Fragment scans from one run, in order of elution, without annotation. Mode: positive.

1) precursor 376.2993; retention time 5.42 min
226.213 100
376.303 55
227.216 28
315.217 12
159.113 11
341.280 11
257.040 10
242.125 9
353.122 9
287.010 9
255.211 9
298.264 9
202.966 9
357.278 8
360.126 8
194.139 8
366.751 8
360.151 7
315.261 6
334.123 6
297.184 5
271.201 5

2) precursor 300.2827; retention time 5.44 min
255.209 100
104.068 97
173.131 44
217.128 34
172.123 33
199.148 32
281.183 31
123.124 29
185.131 26
205.118 18
193.119 18
195.120 18
213.120 17
133.097 15
217.192 15
123.105 14
148.125 14
117.070 14
203.106 13
218.119 13
217.067 13
226.212 13

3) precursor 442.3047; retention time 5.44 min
380.122 100
168.066 99
319.136 82
409.328 81
193.919 76
371.243 73
440.247 70
177.113 68
398.135 65
217.122 64
183.172 63
196.068 62
321.202 59
231.147 58
414.151 56
355.144 55
378.159 55
322.305 54
399.223 54
234.101 53
360.111 53
204.118 52

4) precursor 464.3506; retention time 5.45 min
226.217 100
351.200 11
133.082 10
454.206 10
370.099 9
87.040 9
88.073 9
240.104 9
270.118 9
320.177 8
159.137 8
319.236 8
169.099 8
300.326 8
362.196 8
381.129 7
381.292 7
332.216 7
195.119 7
225.109 7
437.170 7
431.293 6

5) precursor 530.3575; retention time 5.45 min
530.363 100
528.322 29
166.087 17
527.323 14
244.122 14
500.520 13
424.303 13
514.351 13
101.060 12
89.054 12
254.238 12
527.825 11
241.172 11
118.083 11
209.102 10
194.058 10
228.119 9
89.068 9
175.097 8
307.105 8
505.139 8
510.381 8

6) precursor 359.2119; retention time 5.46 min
239.190 100
341.212 97
357.197 97
259.206 55
289.197 53
317.198 51
357.333 47
313.255 44
197.130 42
173.134 41
184.072 41
192.887 41
301.210 34
108.031 31
300.285 28
313.178 28
133.080 26
281.243 14
327.198 14
296.265 13

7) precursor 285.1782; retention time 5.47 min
267.172 100
225.126 89
85.064 37
283.254 24
268.172 22
254.162 17
198.142 16
212.158 15
210.105 14
197.125 14
98.983 13
267.215 13
143.139 12
240.229 11
189.129 10
252.151 10
209.095 9
201.159 9
192.090 8
205.152 8
265.189 7
161.094 6

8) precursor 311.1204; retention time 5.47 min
311.120 100
267.178 23
183.072 21
173.128 19
259.171 17
309.105 15
309.216 13
209.141 12
184.196 11
293.230 10
227.070 10
280.140 4
193.115 4

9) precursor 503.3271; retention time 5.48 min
457.329 100
411.326 40
458.332 31
393.314 21
187.146 18
439.318 15
189.163 13
412.327 12
440.321 8
485.326 8
201.162 7
203.179 6
235.167 6
247.167 5
459.340 5
421.308 5
394.315 5
121.102 4
215.179 4
221.150 4
175.149 4
205.157 4

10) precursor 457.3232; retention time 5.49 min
411.326 100
393.314 50
187.146 47
439.320 38
412.326 32
223.167 22
247.170 20
235.172 13
201.159 12
394.313 12
189.163 10
161.132 10
149.128 8
139.071 8
395.319 8
190.164 8
163.109 7
217.157 7
191.181 7
219.170 6
261.187 6
203.174 6

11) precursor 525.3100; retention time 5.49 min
525.316 100
457.329 17
393.310 8
411.324 6
254.245 5
458.331 5
508.318 5
439.317 4
481.315 4
219.124 3
180.110 3
412.342 3
257.240 3
197.222 3
111.042 3
485.321 3
205.141 3
203.174 3
355.229 3
459.364 3
193.050 2
228.170 2

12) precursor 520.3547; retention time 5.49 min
457.327 100
458.329 61
411.319 51
485.329 29
393.312 28
247.168 21
439.311 18
187.144 17
503.341 16
412.318 16
191.169 14
520.351 12
201.161 12
226.216 11
167.103 11
253.211 11
189.162 11
281.088 10
324.246 10
376.304 10
231.136 10
437.241 10

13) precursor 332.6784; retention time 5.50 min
315.193 100
289.161 98
258.142 70
219.204 58
287.684 56
262.089 52
287.165 50
166.077 48
318.236 48
298.156 48
161.128 47
219.070 46
136.054 43
287.195 43
169.064 42
186.096 41
249.155 38
83.085 36
270.188 36
203.196 36
270.090 36
181.052 35

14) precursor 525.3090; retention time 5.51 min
481.295 100
312.184 57
193.075 55
482.295 55
195.144 43
293.135 41
433.262 39
189.094 37
366.036 37
511.367 36
515.990 36
507.376 35
307.203 34
487.303 34
254.248 34
283.178 34
506.403 34
89.062 32
227.102 32
339.255 30
443.393 30
444.067 30

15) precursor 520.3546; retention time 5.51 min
481.295 100
457.332 26
479.274 17
518.344 14
439.309 13
231.137 10
482.298 9
206.167 9
462.204 9
327.229 8
448.271 8
397.292 8
177.109 8
89.059 8
329.131 8
375.315 8
187.145 7
212.101 7
503.335 7
204.182 7
367.310 7
217.146 7

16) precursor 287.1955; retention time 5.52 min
287.196 100
243.210 30
285.202 21
269.225 20
85.069 19
95.080 19
241.206 19
269.189 17
247.169 16
271.150 16
285.274 15
152.148 15
241.236 15
271.171 15
196.119 14
200.153 13
219.136 11
211.146 10
239.182 9
212.165 7
199.142 5

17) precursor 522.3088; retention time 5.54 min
481.291 100
482.292 23
522.316 12
483.302 8
481.368 6
175.145 6
89.057 6
479.270 6
121.082 5
177.088 5
498.295 5
245.161 5
253.198 5
519.319 5
488.249 4
145.101 4
209.115 4
129.087 4
347.240 4
179.046 4
311.100 4
87.042 4

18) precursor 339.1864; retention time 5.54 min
339.191 100
321.181 50
322.192 4
337.179 4
321.238 3
275.199 3
141.017 3
275.230 2
175.154 2
222.152 2
337.115 2
279.152 2
319.272 2
292.223 2
139.012 2
193.116 2
97.099 2
320.222 2

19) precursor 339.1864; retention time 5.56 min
321.181 100
322.182 11
251.162 4

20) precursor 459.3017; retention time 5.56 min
441.299 100
395.291 35
377.283 15
396.292 14
442.310 13
175.143 11
187.145 10
109.100 9
397.294 9
163.147 8
169.097 8
195.141 7
189.159 7
335.262 7
285.179 7
423.287 7
171.112 7
435.202 7
133.082 6
227.179 6
457.386 6
109.065 6

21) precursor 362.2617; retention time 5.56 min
362.266 100
303.229 98
257.220 71
253.191 62
299.200 47
321.243 31
283.227 30
322.245 29
300.209 29
254.198 25
191.097 24
275.233 22
111.105 21
343.174 21
317.216 20
188.139 20
345.162 20
123.116 20
159.120 19
261.221 19
321.171 19
201.168 17

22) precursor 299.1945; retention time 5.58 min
299.198 100
253.194 91
254.200 16
211.148 13
281.190 8
197.130 7
159.115 6
133.098 5
173.131 5
169.098 5
212.150 3
225.157 3

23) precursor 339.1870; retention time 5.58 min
339.191 100
321.182 58
303.234 13
205.124 10
321.241 10
257.221 9
301.207 8
175.149 8
247.169 7
258.226 7
322.179 7
267.879 7
278.094 7
337.115 6
177.108 6
337.179 6
202.167 6
203.174 6
178.164 5
179.102 5
293.249 5
319.239 5

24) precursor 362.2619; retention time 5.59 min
362.265 100
303.232 36
321.240 28
275.232 17
299.198 16
257.225 16
360.251 14
109.099 14
327.161 13
258.226 11
199.171 10
179.103 10
341.201 10
283.221 10
346.266 10
229.169 9
360.223 9
317.271 9
239.137 9
253.154 9
150.164 8
139.119 8

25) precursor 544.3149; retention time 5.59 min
228.117 100
87.047 53
133.086 52
339.189 42
507.492 42
89.056 39
455.220 38
388.118 31
207.122 30
541.370 29
341.200 29
542.360 29
321.119 26
117.989 26
229.122 24
234.160 24
356.184 24
147.105 22
103.065 22
172.180 22
328.035 21
336.214 20

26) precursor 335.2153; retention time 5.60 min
335.219 100
201.163 68
317.211 63
271.206 60
259.165 46
213.162 36
289.218 30
299.200 27
249.142 20
193.121 15
247.171 14
159.114 13
260.168 12
272.204 12
167.103 11
202.164 11
109.098 11
318.216 10
185.129 10
253.199 10
89.057 9
197.133 9

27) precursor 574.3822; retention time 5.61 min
574.390 100
147.107 2
572.449 2
129.090 1
217.102 1
572.195 1
258.275 1
322.249 1
279.191 1
373.213 1
171.172 1
478.255 1
219.139 1
471.051 1
87.046 1
549.312 1
293.275 1
572.399 1
389.177 1
412.296 1
111.040 1
268.037 1

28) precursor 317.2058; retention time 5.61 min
317.207 100
273.220 32
296.182 29
295.681 29
272.208 24
203.141 21
301.212 20
191.142 20
177.123 18
149.130 16
207.197 12
105.062 12
253.258 12
274.175 12
273.309 11
212.150 11
171.115 11
280.153 11
125.059 11
299.221 11
199.170 10
300.221 10

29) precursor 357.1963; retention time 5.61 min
353.216 100
99.115 83
187.023 79
355.185 78
99.063 74
122.105 68
150.000 68
205.089 65
332.218 65
213.143 59
321.124 58
189.124 57
322.222 52
271.133 48
117.068 44
319.177 39
302.243 38
316.135 38
321.232 37
267.114 32
200.145 29
296.031 28

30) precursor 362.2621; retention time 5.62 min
362.267 100
303.224 73
321.237 67
321.265 42
187.146 37
358.300 35
340.203 31
233.068 30
285.223 30
274.218 26
262.260 25
270.212 25
117.089 24
124.115 24
290.086 24
251.193 23
163.073 23
359.312 23
318.203 23
326.199 22
286.204 22
322.226 22

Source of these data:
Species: Homo sapiens
Acquired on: maXis
Preparation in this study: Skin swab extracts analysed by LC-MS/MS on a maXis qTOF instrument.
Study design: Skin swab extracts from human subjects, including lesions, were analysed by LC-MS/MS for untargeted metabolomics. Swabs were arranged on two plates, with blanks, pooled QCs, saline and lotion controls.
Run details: material: skin swab extract
Title: skin swabs
